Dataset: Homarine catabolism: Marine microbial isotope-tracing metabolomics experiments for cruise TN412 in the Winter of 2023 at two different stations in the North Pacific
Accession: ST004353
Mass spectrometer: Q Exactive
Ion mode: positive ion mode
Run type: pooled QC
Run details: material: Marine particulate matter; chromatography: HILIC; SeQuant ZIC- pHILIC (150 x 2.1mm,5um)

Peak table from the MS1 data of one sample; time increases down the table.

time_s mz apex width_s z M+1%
848 120.972 2.6e5 32 - -
848 240.998 3.4e4 116 - -
849 95.050 1.1e5 4 - -
850 94.546 9.6e4 17 - -
850 77.039 5.2e4 25 - -
851 238.951 3.5e4 84 - -
852 83.015 1.3e5 60 - -
852 95.050 1.1e5 15 - -
852 154.948 7.9e4 52 - -
852 112.051 4.1e4 30 - -
853 237.954 3.7e4 84 - -
854 227.018 3.7e4 50 - -
856 60.058 5.1e4 27 - -
857 124.087 1.7e5 570 - -
857 225.021 9.5e4 135 - -
857 328.904 4.0e4 23 - -
857 142.061 3.3e4 45 - -
858 239.985 5.6e4 36 - -
858 368.097 5.3e4 54 - -
859 403.135 4.0e4 8 - -
859 318.902 3.6e4 118 - -
859 160.012 3.0e4 56 - -
860 201.123 3.3e4 37 - -
862 179.997 4.6e4 96 - -
863 82.538 2.1e5 35 - -
863 155.982 2.0e5 137 - -
863 158.015 8.8e4 57 - -
863 114.955 6.0e4 49 - -
864 75.056 2.6e5 13 - -
864 140.004 1.1e5 54 - -
864 103.087 8.1e4 5 - -
865 85.077 1.4e5 18 - -
865 119.082 4.6e4 7 - -
865 157.979 3.3e4 49 - -
866 94.546 8.8e4 14 - -
866 345.916 4.2e4 100 - -
867 84.012 1.8e5 220 - -
867 130.933 4.2e4 53 - -
868 101.026 1.1e5 95 - -
868 118.035 8.4e4 69 - -
868 173.992 4.6e4 94 - -
869 62.982 1.2e5 36 - -
869 198.008 4.6e4 58 - -
869 684.255 3.3e4 25 - -
870 138.066 4.3e4 41 - -
872 95.050 1.0e5 9 - -
873 196.974 3.9e4 25 - -
874 94.546 8.5e4 14 - -
876 214.971 3.0e4 51 - -
877 132.966 3.4e4 30 - -
878 269.010 5.6e4 70 - -
878 111.056 6.6e4 67 - -
879 82.538 2.0e5 8 - -
879 123.008 4.6e4 5 - -
880 96.958 1.2e5 18 - -
880 253.965 5.0e4 41 - -
881 120.972 2.5e5 15 - -
881 313.000 8.0e4 116 - -
881 239.021 6.2e4 104 - -
881 223.986 5.8e4 106 - -
881 175.144 5.5e4 15 - -
881 231.983 5.3e4 32 - -
881 318.112 5.3e4 92 - -
881 60.058 4.3e4 8 - -
881 112.051 3.7e4 8 - -
881 130.086 3.0e4 90 - -
882 104.107 1.0e5 27 - -
882 178.963 7.7e4 125 - -
884 94.546 8.7e4 11 - -
884 112.087 5.4e4 31 - -
885 239.964 3.4e4 103 - -
886 126.041 5.7e4 109 - -
887 237.987 1.3e5 114 - -
888 220.919 1.3e5 129 - -
888 236.953 8.1e4 118 - -
888 140.082 7.0e4 64 - -
888 112.051 3.9e4 15 - -
889 74.061 2.5e5 112 - -
889 204.942 4.2e4 55 - -
889 190.956 2.9e4 52 - -
890 303.959 4.3e4 123 - -
890 212.938 4.1e4 31 - -
891 94.546 9.2e4 8 - -
891 91.029 3.3e4 14 - -
892 223.945 1.2e5 4 - -
892 222.911 8.5e4 3 - -
892 241.943 5.8e4 4 - -
892 101.035 3.1e4 63 - -
893 224.979 2.3e5 6 - -
893 164.920 1.0e5 5 - -
893 114.119 5.7e4 160 - -
893 240.957 4.5e4 5 - -
893 401.869 4.1e4 5 - -
893 226.976 3.4e4 4 - -
894 262.888 8.1e4 4 - -
895 142.939 1.8e5 9 - -
896 223.977 1.6e5 53 - -
897 197.992 3.8e4 30 - -
897 767.970 3.6e4 14 - -
898 161.970 8.7e4 9 - -
898 483.899 6.3e4 15 - -
898 98.985 4.4e4 35 - -
898 254.973 3.2e4 18 - -
898 355.887 3.1e4 11 - -
899 650.500 1.8e5 12 1 49
899 596.897 1.7e5 16 - -
899 179.981 1.7e5 29 - -
899 482.965 1.7e5 17 - -
899 765.494 1.7e5 11 - -
899 252.965 1.6e5 18 - -
899 766.493 1.5e5 8 1 28
899 94.546 1.1e5 23 - -
899 184.073 8.7e4 27 - -
899 368.905 7.2e4 18 - -
899 711.991 4.8e4 8 - -
899 710.473 4.6e4 7 - -
899 462.979 4.5e4 10 - -
899 713.887 4.2e4 6 - -
899 450.896 3.7e4 12 - -
899 584.913 3.4e4 18 - -
899 251.916 3.0e4 18 - -
900 365.011 2.4e5 11 - -
900 367.971 1.5e5 18 - -
900 470.881 1.5e5 35 - -
900 333.968 1.5e5 18 - -
900 597.959 1.3e5 15 - -
900 448.899 1.1e5 14 - -
900 712.953 1.1e5 13 - -
900 80.050 1.1e5 15 - -
900 535.507 9.7e4 12 1 48
900 249.020 9.7e4 11 - -
900 407.936 9.6e4 16 - -
900 292.014 8.7e4 39 - -
900 494.869 8.1e4 26 - -
900 179.010 7.4e4 18 - -
900 420.901 6.8e4 37 1 28
900 690.970 6.2e4 6 - -
900 598.894 5.9e4 13 - -
900 220.970 5.3e4 10 - -
900 139.979 5.1e4 14 - -
900 469.919 5.0e4 17 - -
900 765.994 4.2e4 9 - -
900 464.877 4.1e4 13 - -
900 496.866 3.9e4 17 - -
900 270.975 3.9e4 17 - -
900 510.846 3.4e4 20 - -
900 486.859 3.4e4 22 - -
900 768.969 3.3e4 13 - -
900 759.451 3.2e4 11 - -
900 369.955 3.1e4 15 - -
901 810.907 2.2e5 14 1 29
901 575.977 2.2e5 11 - -
901 460.983 2.0e5 11 - -
901 95.044 1.5e5 80 - -
901 367.958 1.3e5 15 - -
901 711.891 1.3e5 17 - -
901 345.989 9.3e4 9 - -
901 135.032 8.9e4 13 - -
901 250.026 8.3e4 12 - -
901 134.025 6.9e4 15 - -
901 60.058 6.5e4 38 - -
901 700.869 5.9e4 32 - -
901 577.973 5.1e4 11 - -
901 699.908 4.9e4 12 - -
901 73.532 4.8e4 17 - -
901 815.860 4.2e4 16 - -
901 596.997 4.2e4 10 - -
901 83.038 4.1e4 13 - -
901 264.013 3.9e4 23 - -
901 97.089 3.8e4 18 - -
901 714.949 3.5e4 16 - -
901 82.066 3.1e4 17 - -
901 651.000 3.0e4 9 - -
901 82.538 2.5e5 43 - -
901 111.039 1.0e5 85 - -
901 880.488 9.0e4 11 1 84
901 134.027 7.4e4 17 - -
901 310.952 7.3e4 19 - -
901 364.013 6.6e4 8 - -
901 120.957 6.0e4 19 - -
901 826.884 5.1e4 12 - -
901 307.083 4.8e4 10 - -
901 823.490 4.7e4 7 1 75
901 112.051 4.0e4 9 - -
901 350.944 3.6e4 22 - -
901 254.961 3.3e4 18 - -
901 122.547 3.2e4 36 - -
901 579.871 3.2e4 12 - -
902 177.948 1.2e5 30 - -
902 293.991 9.4e4 18 - -
902 698.910 3.1e4 16 - -
903 203.998 2.8e5 30 1 13
903 235.950 1.5e5 23 - -
903 103.051 7.6e4 21 - -
903 294.938 5.9e4 18 - -
903 472.878 5.3e4 34 - -
903 318.992 4.4e4 22 - -
903 398.910 3.6e4 35 - -
904 232.991 1.3e5 15 - -
904 319.988 6.8e4 18 - -
